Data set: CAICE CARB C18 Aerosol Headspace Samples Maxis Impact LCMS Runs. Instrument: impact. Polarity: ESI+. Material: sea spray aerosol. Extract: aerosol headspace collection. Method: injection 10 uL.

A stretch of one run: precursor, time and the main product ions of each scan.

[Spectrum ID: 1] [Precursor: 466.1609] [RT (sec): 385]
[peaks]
393.0865: 100; 337.0252: 76; 394.0892: 22;
449.1492: 15; 338.0278: 12; 450.1570: 5;
163.0149: 5; 260.9955: 4; 395.0935: 3;
393.8026: 3; 151.0144: 3; 181.0229: 3;
337.0869: 3; 355.0329: 3; 279.0068: 2;
212.9211: 2; 110.9910: 2; 169.0815: 2;
241.2252: 2; 373.0692: 2; 339.0241: 2;
101.8877: 2
END

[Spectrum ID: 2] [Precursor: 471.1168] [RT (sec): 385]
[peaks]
395.0882: 100; 245.1603: 83; 393.0804: 71;
394.1004: 59; 407.1571: 52; 300.1426: 51;
201.0814: 50; 295.1304: 50; 344.2385: 50;
351.1465: 49; 423.2920: 49; 109.0988: 48;
151.0172: 47; 245.0825: 47; 249.0616: 47;
268.1171: 47; 225.0110: 45; 163.0108: 44;
224.1141: 44; 183.1335: 42; 249.1804: 42;
277.1662: 42
END

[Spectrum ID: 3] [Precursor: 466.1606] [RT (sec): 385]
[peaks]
393.0865: 100; 337.0259: 59; 394.0910: 16;
338.0295: 14; 395.0884: 6; 449.1513: 5;
260.9989: 4; 147.1241: 4; 396.0989: 4;
163.0144: 4; 169.0733: 3; 355.0323: 3;
151.1541: 3; 175.0107: 2; 171.1118: 2;
283.1105: 2; 141.0694: 2; 242.9887: 2;
119.0443: 2; 207.0340: 2; 398.0678: 2;
148.1255: 2
END

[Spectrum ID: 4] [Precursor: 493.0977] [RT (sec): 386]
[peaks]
409.1551: 100; 337.0250: 99; 134.0964: 81;
289.0334: 77; 333.0810: 77; 390.2665: 76;
239.0863: 70; 146.1499: 69; 191.1061: 67;
341.2087: 64; 413.1376: 64; 410.1681: 63;
236.0947: 62; 182.0452: 60; 245.0794: 60;
278.2034: 59; 242.0596: 57; 261.1139: 57;
123.0732: 55; 157.0016: 55; 245.1603: 55;
281.0832: 55
END

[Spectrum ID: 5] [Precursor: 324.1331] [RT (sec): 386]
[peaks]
155.0298: 100; 277.1432: 92; 123.1166: 87;
279.1238: 44; 115.0372: 37; 278.1438: 33;
124.1188: 29; 324.1338: 23; 143.0864: 18;
134.1047: 15; 262.9551: 15; 231.1343: 14;
93.0681: 14; 241.1107: 13; 170.1143: 13;
310.1360: 13; 243.1871: 12; 113.9604: 12;
117.0454: 12; 191.1363: 12; 163.0412: 12;
98.9844: 12
END

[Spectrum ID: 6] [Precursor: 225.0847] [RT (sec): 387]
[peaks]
165.0701: 100; 105.0324: 75; 197.0955: 44;
181.0666: 22; 166.0785: 20; 198.1008: 19;
109.1167: 15; 149.0214: 12; 194.0746: 11;
200.9881: 10; 151.1467: 9; 133.0314: 8;
182.0686: 8; 183.0936: 8; 164.1502: 8;
123.1151: 8; 217.1263: 8; 183.0709: 8;
185.9809: 8; 164.0559: 7; 105.0658: 7;
193.0795: 7
END

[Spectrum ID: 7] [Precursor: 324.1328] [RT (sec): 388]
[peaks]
155.0349: 100; 277.1419: 77; 123.1150: 72;
115.0387: 50; 197.0983: 40; 198.0939: 22;
143.0833: 21; 279.1197: 21; 233.1574: 20;
280.1407: 17; 177.9236: 16; 146.9228: 15;
204.9905: 15; 290.1233: 15; 131.0867: 15;
116.0398: 14; 95.0822: 14; 133.0544: 14;
134.9744: 14; 278.1456: 14; 56.9522: 13;
133.1003: 13
END

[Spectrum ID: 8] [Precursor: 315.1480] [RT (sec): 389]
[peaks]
215.0076: 100; 223.1373: 57; 125.0580: 50;
255.1778: 44; 197.0011: 41; 252.9748: 41;
155.1013: 41; 273.1290: 41; 298.0863: 40;
152.9812: 39; 257.1766: 39; 98.9760: 39;
129.0456: 38; 187.1464: 38; 236.0216: 38;
233.1533: 37; 186.1086: 36; 217.0147: 36;
201.1113: 36; 159.1193: 35; 167.1500: 35;
223.1174: 35
END

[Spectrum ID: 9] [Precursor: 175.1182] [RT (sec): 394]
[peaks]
132.0671: 100; 131.0603: 19; 98.9770: 15;
81.9903: 11; 108.0874: 11; 146.0778: 11;
151.0393: 11; 97.9873: 10; 121.8914: 10;
149.9743: 9; 133.0726: 9; 161.1071: 9;
60.0783: 9; 74.0425: 9; 135.9673: 9;
132.0927: 9; 102.0644: 8; 117.9607: 8;
126.1322: 8; 131.9853: 8; 160.1091: 8;
129.0207: 8
END

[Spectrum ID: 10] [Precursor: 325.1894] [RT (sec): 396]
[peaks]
137.0944: 100; 203.1087: 90; 222.0619: 88;
141.1143: 87; 123.0072: 83; 169.0321: 80;
224.1232: 75; 246.1455: 75; 149.0298: 74;
163.1430: 74; 226.9484: 71; 181.1267: 69;
266.1121: 69; 123.0822: 66; 228.0191: 66;
277.1334: 66; 209.9342: 64; 247.2011: 64;
103.0533: 61; 109.1031: 61; 227.9371: 61;
235.1243: 61
END

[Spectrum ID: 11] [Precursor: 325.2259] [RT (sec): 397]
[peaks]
323.2149: 100; 269.1694: 98; 193.9289: 93;
227.1041: 80; 167.0291: 77; 164.9181: 75;
249.0586: 74; 231.9152: 72; 168.9261: 68;
190.9413: 68; 207.1372: 68; 233.1342: 68;
277.3419: 68; 194.0812: 65; 229.0351: 65;
98.9701: 64; 227.9336: 64; 121.0673: 63;
189.9671: 63; 215.1380: 63; 217.0703: 62;
257.0267: 62
END

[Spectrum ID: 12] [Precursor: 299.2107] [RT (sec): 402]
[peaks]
198.9909: 100; 208.9853: 48; 200.9923: 39;
282.0542: 27; 283.0269: 25; 266.0219: 21;
244.1059: 19; 265.0209: 18; 109.1071: 18;
123.0887: 18; 143.0912: 17; 154.1047: 17;
281.0487: 17; 235.0722: 16; 163.1123: 16;
190.1150: 16; 279.2093: 16; 297.1924: 16;
164.0712: 16; 180.9843: 16; 212.1092: 16;
225.1662: 16
END

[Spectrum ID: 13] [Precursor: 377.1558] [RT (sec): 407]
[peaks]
335.1536: 100; 317.1448: 73; 353.1660: 66;
279.0934: 33; 321.1624: 23; 336.1587: 23;
354.1640: 21; 289.1494: 17; 250.1959: 17;
335.2138: 17; 259.0423: 17; 98.9701: 16;
309.1425: 15; 268.0619: 15; 217.1024: 15;
256.9637: 15; 296.1084: 15; 201.1140: 15;
221.8899: 14; 171.1951: 14; 318.1418: 14;
261.2181: 14
END

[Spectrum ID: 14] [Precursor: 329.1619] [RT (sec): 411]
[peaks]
185.9267: 100; 182.1094: 96; 131.0904: 87;
212.0600: 82; 253.0853: 81; 307.0972: 74;
279.1262: 73; 239.1385: 70; 172.9794: 69;
175.0097: 68; 175.1467: 68; 257.2752: 68;
327.1834: 66; 183.0232: 65; 98.9700: 64;
190.9906: 64; 253.8483: 61; 251.1655: 59;
111.0873: 58; 210.9234: 58; 295.1577: 58;
245.1385: 57
END

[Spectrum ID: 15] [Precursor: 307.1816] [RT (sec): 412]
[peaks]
145.1018: 100; 155.0871: 23; 217.1174: 20;
305.2085: 16; 146.1056: 15; 117.0699: 12;
98.9758: 9; 119.0949: 8; 131.0845: 8;
97.0582: 8; 141.0691: 8; 250.1765: 8;
149.9579: 7; 188.1457: 7; 123.0797: 7;
120.0909: 7; 133.0954: 7; 213.2487: 7;
218.1264: 7; 253.0945: 7; 267.2025: 7;
179.1268: 7
END

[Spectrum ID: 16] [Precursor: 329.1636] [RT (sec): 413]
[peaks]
327.1982: 100; 268.9737: 60; 97.0679: 55;
185.9263: 50; 165.1323: 49; 133.0999: 47;
123.1127: 45; 213.0076: 45; 293.2811: 44;
105.0654: 43; 227.0229: 43; 228.9623: 43;
97.9870: 42; 158.0820: 42; 207.0378: 42;
185.0515: 41; 98.9738: 40; 128.9842: 40;
159.0060: 40; 253.0469: 40; 151.1122: 39;
152.9906: 39
END

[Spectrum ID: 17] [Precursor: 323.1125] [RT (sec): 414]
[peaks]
145.1008: 100; 217.1222: 18; 146.1061: 13;
117.0658: 11; 143.0838: 8; 146.0487: 8;
279.1855: 8; 48.9808: 8; 176.1134: 8;
117.0845: 7; 131.0818: 7; 163.1069: 7;
156.0881: 7; 317.1756: 7; 115.0668: 7;
155.0878: 7; 194.0502: 7; 121.0648: 6;
135.0965: 6; 135.1173: 6; 191.1085: 6;
278.9895: 6
END

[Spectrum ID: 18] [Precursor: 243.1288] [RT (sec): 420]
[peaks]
98.9741: 100; 116.9849: 22; 101.9479: 15;
157.0963: 14; 102.9704: 13; 100.9747: 13;
158.9889: 13; 119.0615: 13; 197.1014: 13;
130.0663: 12; 177.0466: 12; 47.9687: 12;
169.9874: 12; 97.0681: 12; 108.0028: 12;
123.1130: 12; 142.9367: 11; 97.9872: 11;
99.9836: 11; 159.9879: 11; 119.0843: 11;
183.0340: 10
END

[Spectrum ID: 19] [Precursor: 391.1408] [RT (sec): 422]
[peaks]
271.0949: 100; 245.1634: 84; 222.9842: 83;
163.1105: 80; 216.9412: 80; 220.9813: 79;
91.0569: 77; 183.0743: 76; 296.3101: 76;
255.0600: 72; 232.9943: 68; 270.9738: 67;
302.0922: 67; 187.0917: 65; 239.1478: 65;
248.1898: 65; 371.1777: 65; 128.9551: 64;
165.1428: 64; 301.0355: 64; 318.1295: 63;
348.2273: 63
END

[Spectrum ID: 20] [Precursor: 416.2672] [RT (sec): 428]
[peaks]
259.1306: 100; 398.2689: 84; 342.2115: 79;
191.0775: 77; 401.2283: 64; 241.1240: 61;
333.2372: 59; 203.0766: 57; 102.0965: 51;
299.2375: 51; 132.0584: 50; 399.2776: 46;
124.0725: 45; 230.2253: 44; 242.1161: 44;
274.0827: 43; 217.0262: 42; 97.0857: 41;
184.9816: 41; 303.1768: 41; 164.1299: 40;
185.0763: 40
END

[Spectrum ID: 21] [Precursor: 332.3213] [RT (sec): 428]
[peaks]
240.2724: 100; 131.0958: 24; 252.1972: 24;
97.9951: 24; 234.9655: 24; 197.0903: 22;
141.0439: 21; 248.9800: 21; 91.0515: 21;
297.0261: 21; 252.9683: 20; 330.3141: 20;
99.0551: 20; 147.1156: 20; 232.0908: 20;
307.9548: 20; 231.2130: 19; 176.9963: 19;
191.0622: 19; 228.0426: 18; 275.1570: 18;
112.9902: 18
END

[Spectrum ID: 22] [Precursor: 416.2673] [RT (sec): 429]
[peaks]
398.2605: 100; 315.1951: 71; 114.1111: 51;
258.1432: 50; 164.0226: 47; 400.3955: 47;
311.2398: 45; 114.0897: 42; 223.1918: 42;
231.0857: 42; 288.1547: 42; 126.0917: 41;
376.1320: 41; 242.1397: 41; 389.3472: 39;
229.0467: 38; 355.2382: 38; 199.1207: 38;
215.1112: 38; 342.1978: 38; 190.1640: 37;
286.1421: 37
END

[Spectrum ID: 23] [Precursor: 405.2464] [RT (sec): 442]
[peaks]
338.8287: 100; 111.0789: 58; 365.1261: 57;
133.9711: 54; 389.1474: 54; 150.1289: 53;
306.0660: 53; 375.2381: 53; 392.9067: 53;
151.1320: 52; 339.1033: 52; 288.1583: 51;
335.1745: 51; 346.8480: 51; 317.2043: 49;
198.9930: 48; 217.1022: 48; 141.1070: 47;
213.8445: 47; 274.9853: 47; 341.1167: 47;
347.7597: 47
END

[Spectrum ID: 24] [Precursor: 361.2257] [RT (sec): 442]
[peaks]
300.7284: 100; 164.1169: 98; 359.1826: 91;
305.2142: 84; 257.1092: 82; 149.0611: 80;
157.0039: 80; 351.2021: 79; 328.9346: 77;
200.0773: 73; 225.1481: 73; 232.9699: 73;
215.1551: 71; 222.8979: 71; 214.0947: 70;
273.2041: 70; 225.0168: 68; 98.9996: 66;
238.9293: 66; 159.0237: 64; 163.0790: 64;
182.9773: 64
END

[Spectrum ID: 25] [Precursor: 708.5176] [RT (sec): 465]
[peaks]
156.9191: 100; 201.1588: 100; 244.9577: 98;
499.0002: 92; 672.5283: 92; 215.0704: 86;
419.0065: 86; 288.9925: 84; 222.0934: 83;
623.6599: 83; 162.0775: 81; 426.8707: 81;
165.1630: 79; 194.2055: 78; 503.8763: 78;
554.7643: 78; 231.2157: 75; 517.7321: 75;
588.8842: 75; 626.4290: 75; 137.1336: 73;
642.0136: 71
END

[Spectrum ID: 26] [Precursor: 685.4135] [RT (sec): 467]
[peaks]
497.8817: 100; 595.9658: 98; 344.6591: 97;
262.9705: 83; 333.0155: 82; 683.4375: 80;
256.0581: 76; 254.9837: 73; 325.1873: 73;
346.8629: 71; 647.8671: 70; 666.4377: 70;
117.9994: 67; 422.9808: 67; 179.1216: 64;
490.1822: 64; 525.1796: 64; 620.2829: 64;
628.3072: 64; 656.3781: 64; 328.8806: 62;
362.1872: 62
END

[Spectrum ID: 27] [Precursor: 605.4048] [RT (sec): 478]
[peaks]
602.5566: 100; 249.9910: 92; 329.2195: 87;
262.0111: 80; 485.1581: 80; 532.3126: 78;
363.0352: 77; 165.0915: 75; 262.9935: 73;
266.8805: 73; 603.3120: 73; 515.1562: 72;
279.1890: 70; 378.9915: 70; 413.1573: 70;
160.9806: 68; 488.2862: 68; 555.4665: 68;
205.0869: 67; 235.8836: 67; 282.9931: 67;
334.0540: 67
END

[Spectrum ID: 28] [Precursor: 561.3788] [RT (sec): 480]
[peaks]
559.5241: 100; 416.8926: 47; 176.9511: 45;
355.2346: 45; 357.1562: 45; 503.2606: 42;
417.9205: 41; 250.0289: 40; 475.8258: 40;
229.0107: 38; 462.8844: 37; 483.1499: 37;
198.0404: 36; 369.9831: 36; 504.9304: 35;
347.9265: 34; 355.1747: 34; 343.1396: 33;
430.8407: 33; 261.1522: 31; 288.9250: 31;
422.1999: 31
END

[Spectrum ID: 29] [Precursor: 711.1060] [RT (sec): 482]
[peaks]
495.2632: 100; 551.3510: 56; 328.9486: 54;
120.9685: 51; 354.1368: 51; 268.1621: 49;
365.2016: 49; 480.8790: 49; 569.7629: 49;
394.9980: 47; 507.8792: 47; 194.8488: 46;
327.8927: 46; 367.1880: 46; 458.8367: 46;
506.7411: 45; 553.1302: 45; 311.1343: 44;
358.0281: 44; 421.8929: 41; 522.9708: 41;
465.8234: 40
END

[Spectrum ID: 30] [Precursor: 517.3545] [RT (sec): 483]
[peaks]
186.9955: 100; 268.9981: 44; 331.0442: 31;
246.9099: 30; 471.3727: 30; 357.1561: 29;
113.8945: 29; 358.1602: 27; 104.9902: 27;
389.0610: 27; 300.9973: 26; 242.9915: 25;
275.1336: 25; 187.9985: 25; 240.9191: 25;
417.2946: 24; 271.0881: 24; 106.0625: 22;
301.1940: 22; 341.2267: 22; 409.1614: 22;
377.2437: 22
END

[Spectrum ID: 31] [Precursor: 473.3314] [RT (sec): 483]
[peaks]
333.0081: 100; 133.1001: 97; 369.8453: 91;
148.9664: 84; 199.0266: 82; 258.1625: 82;
328.6857: 81; 344.9986: 81; 214.2372: 79;
332.1740: 77; 232.9972: 74; 311.1130: 74;
471.1223: 74; 159.0011: 72; 287.1266: 72;
339.1837: 72; 350.6991: 72; 454.2103: 72;
182.0048: 70; 333.8105: 70; 294.7442: 68;
228.9866: 65
END

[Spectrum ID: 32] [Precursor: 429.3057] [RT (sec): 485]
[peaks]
262.9816: 100; 186.9931: 86; 201.1009: 53;
84.9003: 45; 219.0580: 43; 104.9901: 42;
380.4176: 42; 180.1557: 41; 363.1225: 39;
163.1173: 39; 180.9574: 39; 190.9520: 39;
253.0914: 39; 311.3102: 39; 343.1444: 39;
368.1265: 39; 391.2686: 39; 145.0819: 38;
220.9812: 38; 427.2243: 37; 180.9761: 35;
218.8932: 35
END

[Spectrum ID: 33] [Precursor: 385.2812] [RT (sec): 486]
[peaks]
343.1342: 100; 291.7139: 45; 220.0276: 44;
222.9694: 44; 218.8699: 43; 251.0994: 43;
196.0865: 42; 121.1001: 41; 140.9206: 40;
141.0859: 38; 329.1514: 38; 344.1504: 38;
341.2566: 37; 345.2304: 37; 123.0799: 36;
143.0081: 35; 227.0171: 35; 207.0341: 33;
303.1890: 33; 345.2060: 33; 198.8390: 32;
207.9278: 32
END

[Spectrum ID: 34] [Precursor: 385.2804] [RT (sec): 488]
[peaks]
343.1341: 100; 158.1599: 90; 177.1524: 87;
119.0148: 84; 209.0648: 81; 109.0635: 78;
141.0930: 75; 327.0945: 72; 365.0238: 72;
229.9267: 71; 324.3148: 69; 309.1983: 68;
350.1858: 68; 184.8842: 65; 233.1826: 60;
175.9871: 57; 286.9109: 57; 325.1840: 57;
221.1203: 56; 281.3033: 56; 305.1659: 56;
345.2441: 56
END

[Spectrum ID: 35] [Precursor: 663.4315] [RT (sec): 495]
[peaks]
495.2605: 100; 607.3934: 49; 551.3254: 44;
311.2925: 30; 552.3256: 26; 608.3814: 22;
537.4036: 18; 577.1111: 18; 327.0905: 18;
359.0338: 17; 396.9334: 17; 346.9849: 17;
376.9888: 16; 341.0724: 16; 475.1275: 16;
568.9568: 16; 496.3031: 15; 637.6727: 15;
199.0631: 15; 643.9399: 14; 118.9387: 14;
479.9163: 14
END

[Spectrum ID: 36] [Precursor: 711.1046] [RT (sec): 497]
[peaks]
496.2686: 100; 491.0464: 70; 551.3135: 70;
663.4518: 62; 420.9923: 55; 479.9660: 51;
299.0615: 47; 400.9490: 47; 465.9741: 47;
140.9534: 45; 402.9957: 45; 403.9898: 45;
224.8825: 44; 344.9801: 44; 356.1009: 43;
420.9423: 43; 661.3295: 43; 690.5381: 43;
495.2582: 42; 619.0797: 42; 495.7185: 41;
147.0683: 40
END

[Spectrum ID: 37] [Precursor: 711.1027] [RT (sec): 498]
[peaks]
529.0192: 100; 246.1138: 94; 344.9877: 83;
472.0768: 83; 628.5564: 83; 663.4561: 79;
553.3510: 77; 244.9422: 75; 246.0047: 75;
590.4346: 75; 616.8406: 74; 315.1027: 71;
417.0318: 71; 265.1037: 69; 357.0172: 69;
476.4724: 69; 532.0927: 69; 552.9628: 69;
607.3929: 69; 149.0417: 68; 167.0597: 68;
221.1409: 68
END

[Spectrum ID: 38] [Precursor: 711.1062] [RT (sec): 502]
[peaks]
495.2589: 100; 663.4644: 67; 186.0703: 66;
186.9978: 63; 269.0848: 62; 273.0700: 60;
607.3746: 59; 506.1243: 58; 309.1107: 56;
415.0230: 55; 394.1769: 52; 268.9903: 51;
551.1265: 51; 551.3553: 51; 562.5621: 51;
570.8749: 51; 104.9901: 49; 318.9243: 49;
541.3017: 49; 207.0396: 48; 239.1015: 48;
530.3555: 48
END

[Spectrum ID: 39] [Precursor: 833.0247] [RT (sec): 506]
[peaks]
831.0547: 100; 74.0819: 18; 135.0920: 15;
507.7719: 14; 189.0770: 14; 547.9751: 13;
677.3342: 13; 325.2088: 12; 283.2274: 12;
486.2846: 12; 659.7039: 12; 485.0181: 12;
496.9148: 12; 598.9500: 12; 481.2024: 12;
582.7910: 12; 796.9552: 11; 729.9536: 11;
285.0442: 11; 561.2704: 11; 583.8572: 11;
175.0306: 11
END

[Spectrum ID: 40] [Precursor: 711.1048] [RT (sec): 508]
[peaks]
552.3318: 100; 461.9439: 78; 551.3317: 78;
366.9525: 73; 607.3752: 69; 608.3948: 65;
416.2273: 61; 495.2651: 59; 143.1436: 58;
663.4612: 57; 613.0832: 55; 222.9719: 54;
521.3588: 54; 149.0486: 53; 281.0531: 53;
507.8843: 53; 228.9852: 52; 343.0094: 51;
444.8592: 51; 294.0041: 49; 464.9749: 49;
316.0226: 48
END

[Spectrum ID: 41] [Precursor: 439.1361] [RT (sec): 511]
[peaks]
357.1471: 100; 358.1519: 25; 359.1371: 22;
375.1542: 15; 227.9074: 11; 359.1602: 11;
261.9914: 11; 139.0779: 10; 71.0695: 10;
111.1060: 9; 104.9900: 9; 222.9719: 9;
222.9452: 9; 341.0318: 9; 282.1673: 8;
335.1559: 8; 327.2953: 8; 365.0611: 8;
173.1125: 8; 177.1071: 8; 326.1882: 8;
382.3513: 7
END

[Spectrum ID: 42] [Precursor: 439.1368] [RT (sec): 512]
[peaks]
357.1466: 100; 358.1509: 36; 134.1023: 15;
175.0358: 15; 184.9895: 14; 375.1453: 14;
261.1650: 12; 219.0903: 12; 206.1163: 12;
278.9532: 11; 104.9921: 11; 185.9536: 11;
230.8803: 11; 248.9577: 11; 254.9804: 11;
266.0143: 11; 286.9948: 10; 437.2389: 10;
233.8084: 10; 397.0167: 10; 208.1627: 10;
179.1109: 9
END

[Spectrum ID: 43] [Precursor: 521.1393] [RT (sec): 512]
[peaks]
357.1492: 100; 358.1545: 40; 202.9312: 19;
479.9338: 16; 208.9726: 15; 485.1495: 15;
519.3190: 15; 405.1890: 14; 443.3209: 13;
478.3624: 13; 230.9467: 13; 142.1127: 12;
293.1656: 12; 330.2017: 12; 439.1601: 12;
110.0647: 11; 354.9423: 11; 518.5561: 11;
217.0816: 11; 250.9794: 11; 104.9900: 10;
359.1302: 10
END

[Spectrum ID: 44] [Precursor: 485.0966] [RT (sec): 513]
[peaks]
301.0569: 100; 395.1999: 97; 223.0643: 91;
300.0526: 74; 225.0604: 58; 153.0654: 52;
285.0038: 52; 320.0081: 50; 384.1733: 47;
283.0544: 45; 342.1934: 44; 385.1054: 44;
49.9530: 43; 182.9718: 43; 359.1355: 42;
345.0539: 41; 421.4482: 41; 226.0587: 41;
285.0512: 41; 396.1255: 41; 224.0734: 40;
283.9569: 40
END

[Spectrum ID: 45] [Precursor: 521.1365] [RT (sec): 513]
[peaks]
357.1475: 100; 439.1733: 22; 225.1390: 20;
519.2685: 18; 208.1023: 16; 376.6799: 16;
161.0134: 15; 166.1202: 15; 359.2900: 14;
219.9653: 14; 422.2365: 14; 518.3775: 14;
358.1865: 13; 519.3531: 13; 359.1732: 13;
441.1169: 13; 307.1835: 12; 363.2132: 12;
224.9123: 12; 293.9286: 12; 443.3374: 12;
452.1527: 12
END

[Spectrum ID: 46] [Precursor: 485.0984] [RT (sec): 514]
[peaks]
225.0580: 100; 301.0605: 75; 251.0436: 72;
209.0292: 64; 299.0622: 64; 223.0643: 60;
283.0515: 49; 207.0295: 48; 282.0534: 47;
281.0485: 46; 227.0389: 46; 226.0576: 45;
284.0498: 40; 228.0435: 34; 427.1929: 34;
253.0255: 33; 302.0634: 33; 269.0029: 28;
357.0700: 26; 149.0414: 26; 286.9944: 24;
343.0250: 24
END

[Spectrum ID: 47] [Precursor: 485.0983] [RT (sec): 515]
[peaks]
301.0623: 100; 223.0635: 66; 208.0334: 46;
225.0507: 45; 284.0558: 45; 283.0498: 36;
482.8172: 36; 281.0483: 35; 252.0465: 33;
302.0630: 31; 207.0298: 29; 209.0257: 29;
282.0553: 26; 359.0787: 23; 226.0520: 21;
227.0432: 21; 147.0646: 20; 285.0136: 20;
251.0501: 20; 228.0535: 19; 254.0379: 19;
300.0580: 19
END

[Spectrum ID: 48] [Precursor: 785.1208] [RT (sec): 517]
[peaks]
668.9717: 100; 514.9257: 86; 332.7248: 82;
229.0195: 79; 270.0412: 79; 266.9749: 78;
319.9724: 75; 215.9753: 68; 104.9910: 65;
122.0976: 64; 348.8912: 62; 357.1521: 62;
717.6000: 62; 417.0479: 61; 440.1524: 61;
366.9442: 60; 473.4901: 60; 493.8824: 60;
623.3714: 58; 635.0286: 58; 746.9803: 58;
346.7809: 57
END

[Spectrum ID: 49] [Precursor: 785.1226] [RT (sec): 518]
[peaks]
268.9995: 100; 141.1187: 76; 511.3312: 75;
155.1827: 73; 452.8210: 73; 463.9500: 72;
245.0167: 71; 307.1661: 69; 764.4519: 69;
454.0194: 68; 223.0664: 65; 767.1264: 65;
497.3756: 64; 157.0761: 63; 435.2011: 63;
240.2867: 61; 269.0259: 61; 687.5991: 61;
392.9498: 60; 580.1245: 60; 274.1152: 59;
289.0093: 59
END

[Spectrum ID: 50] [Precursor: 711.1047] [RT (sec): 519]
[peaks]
551.3292: 100; 552.3295: 57; 608.3841: 55;
607.3670: 53; 439.1406: 50; 663.4454: 50;
371.1599: 48; 496.2757: 44; 439.2208: 38;
607.4003: 37; 439.2050: 36; 261.0973: 36;
683.2100: 34; 308.9075: 34; 662.9915: 34;
307.1729: 32; 262.9740: 31; 236.9352: 30;
451.1805: 30; 149.0585: 30; 230.9465: 30;
646.7128: 30
END

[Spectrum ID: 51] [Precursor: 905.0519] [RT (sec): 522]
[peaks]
684.5254: 100; 228.9863: 97; 615.3983: 92;
430.9061: 90; 347.2365: 88; 670.9487: 88;
290.8817: 85; 611.9799: 85; 248.0358: 80;
193.0404: 78; 104.9858: 77; 178.9750: 77;
286.0418: 77; 462.9459: 77; 184.8892: 75;
265.1486: 75; 167.0543: 70; 297.0254: 70;
628.3311: 70; 671.0958: 70; 231.9599: 68;
378.3294: 68
END

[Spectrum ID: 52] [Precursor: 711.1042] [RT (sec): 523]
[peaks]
663.4449: 100; 551.3271: 53; 664.4652: 53;
269.0010: 46; 497.2625: 46; 495.2708: 43;
417.0329: 36; 471.2641: 36; 186.9907: 34;
429.7964: 31; 609.4481: 31; 228.9870: 30;
317.2109: 30; 325.8182: 29; 509.9288: 29;
608.4916: 29; 408.8352: 29; 650.6992: 29;
550.4863: 28; 587.9382: 28; 371.1693: 27;
496.3247: 27
END

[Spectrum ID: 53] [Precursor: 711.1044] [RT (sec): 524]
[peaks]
607.3755: 100; 608.3937: 81; 551.3255: 77;
299.0715: 72; 496.2538: 71; 147.0646: 67;
426.3857: 66; 608.9924: 61; 664.4558: 60;
355.1518: 58; 357.1220: 58; 374.9796: 57;
607.4117: 56; 223.0580: 55; 663.4380: 55;
222.0849: 54; 69.0471: 52; 337.1283: 52;
335.4035: 51; 231.8903: 50; 338.3558: 50;
670.0300: 50
END

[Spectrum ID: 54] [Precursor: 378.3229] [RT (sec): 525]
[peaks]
286.0990: 100; 193.7871: 97; 312.9222: 88;
185.1353: 85; 136.0667: 79; 339.2162: 79;
250.1102: 76; 129.9934: 74; 135.0156: 74;
85.1166: 70; 211.9987: 68; 249.9597: 68;
128.9503: 67; 184.9811: 64; 251.0546: 64;
257.1949: 64; 317.2215: 62; 376.3053: 59;
181.0802: 58; 241.1411: 53; 250.0599: 53;
320.8551: 52
END

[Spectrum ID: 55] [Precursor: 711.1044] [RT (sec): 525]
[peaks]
338.3488: 100; 357.1479: 87; 663.4479: 84;
608.9724: 72; 607.3842: 65; 551.3423: 62;
495.2650: 61; 552.3387: 60; 291.7403: 47;
664.4481: 45; 695.1173: 43; 150.0726: 42;
527.5009: 42; 355.1704: 42; 223.0757: 41;
496.2774: 41; 128.9593: 40; 463.2132: 39;
268.9996: 37; 332.8843: 37; 356.0817: 36;
392.9888: 36
END

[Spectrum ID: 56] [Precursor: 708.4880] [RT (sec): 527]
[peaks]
551.3282: 100; 495.2659: 94; 552.3283: 82;
608.3972: 76; 607.3855: 72; 186.9937: 60;
664.4572: 55; 663.4462: 51; 534.9760: 48;
268.9906: 42; 345.1605: 42; 553.3192: 42;
392.9885: 41; 262.9769: 40; 439.1940: 40;
214.9796: 38; 544.3861: 38; 537.9144: 37;
90.9106: 36; 270.8192: 36; 355.0502: 35;
522.9022: 35
END

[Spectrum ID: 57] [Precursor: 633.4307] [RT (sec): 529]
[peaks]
140.0670: 100; 299.0923: 90; 134.0676: 86;
280.1566: 83; 485.1754: 83; 308.9251: 80;
268.9900: 78; 244.9606: 76; 390.0341: 76;
352.9517: 75; 330.1833: 73; 546.8162: 73;
207.0365: 71; 360.9352: 71; 371.1695: 71;
404.9285: 71; 277.1789: 69; 396.9490: 69;
530.0940: 69; 257.1568: 68; 311.1801: 68;
379.8822: 68
END

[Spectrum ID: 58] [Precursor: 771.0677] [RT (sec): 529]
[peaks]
769.1798: 100; 293.9968: 77; 686.4262: 58;
268.9965: 53; 441.2546: 50; 131.0500: 47;
189.9748: 47; 444.2799: 46; 346.8995: 44;
685.4377: 44; 104.9859: 43; 344.9873: 43;
717.8878: 43; 148.0720: 41; 535.9614: 41;
331.9817: 38; 425.8152: 38; 474.9973: 38;
257.1061: 37; 314.2817: 37; 371.8632: 37;
455.0792: 37
END

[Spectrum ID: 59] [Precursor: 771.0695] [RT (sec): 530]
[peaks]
685.4412: 100; 769.2101: 86; 536.9675: 69;
722.3537: 56; 104.9967: 54; 443.9694: 52;
537.1678: 51; 538.9252: 51; 363.2204: 50;
141.0642: 49; 357.1481: 49; 262.9770: 46;
561.0623: 45; 374.9601: 44; 313.8727: 43;
391.8700: 43; 350.8773: 42; 478.9751: 42;
379.7928: 41; 457.0918: 41; 670.9464: 41;
723.4390: 41
END

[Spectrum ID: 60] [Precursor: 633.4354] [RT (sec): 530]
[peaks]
188.1154: 100; 389.0094: 98; 411.1664: 98;
301.2073: 95; 342.9696: 91; 511.0519: 91;
593.1958: 91; 370.9048: 90; 376.8725: 90;
485.3195: 86; 317.0797: 83; 304.9685: 81;
341.1454: 79; 353.1868: 76; 339.2015: 74;
551.0991: 74; 324.0975: 72; 430.8730: 72;
128.9525: 71; 279.9700: 71; 404.9482: 71;
242.1735: 69
END

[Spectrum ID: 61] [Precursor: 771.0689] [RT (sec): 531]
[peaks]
687.4473: 100; 221.1140: 97; 746.6163: 90;
186.9990: 84; 395.9749: 81; 175.1330: 75;
446.4495: 75; 268.9891: 71; 551.1399: 70;
104.9899: 69; 439.1309: 69; 593.3997: 69;
603.2105: 67; 438.8726: 66; 462.9823: 64;
510.8096: 64; 525.2473: 64; 204.1026: 63;
388.0650: 63; 490.0495: 63; 244.9451: 62;
259.1633: 60
END

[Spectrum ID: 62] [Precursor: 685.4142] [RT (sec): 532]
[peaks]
553.3270: 100; 416.8719: 86; 297.0769: 85;
540.8109: 82; 380.9372: 79; 400.2721: 75;
683.4110: 73; 82.0117: 72; 319.8409: 70;
265.9978: 69; 552.3171: 69; 636.8791: 69;
375.1568: 68; 204.9331: 66; 257.2365: 66;
317.1685: 65; 367.1645: 65; 585.3135: 63;
650.4910: 63; 480.9839: 62; 508.0224: 62;
660.1733: 62
END

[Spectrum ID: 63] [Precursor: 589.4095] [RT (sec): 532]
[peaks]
587.5446: 100; 356.9079: 16; 133.0610: 15;
329.2481: 15; 587.4223: 15; 185.8993: 15;
343.0693: 15; 174.9778: 14; 587.1190: 14;
521.9030: 13; 587.3527: 13; 156.9913: 13;
534.8433: 13; 569.4736: 13; 311.2362: 13;
451.2398: 13; 222.9512: 12; 458.8540: 12;
234.1276: 12; 344.9814: 12; 436.1606: 12;
318.9808: 12
END
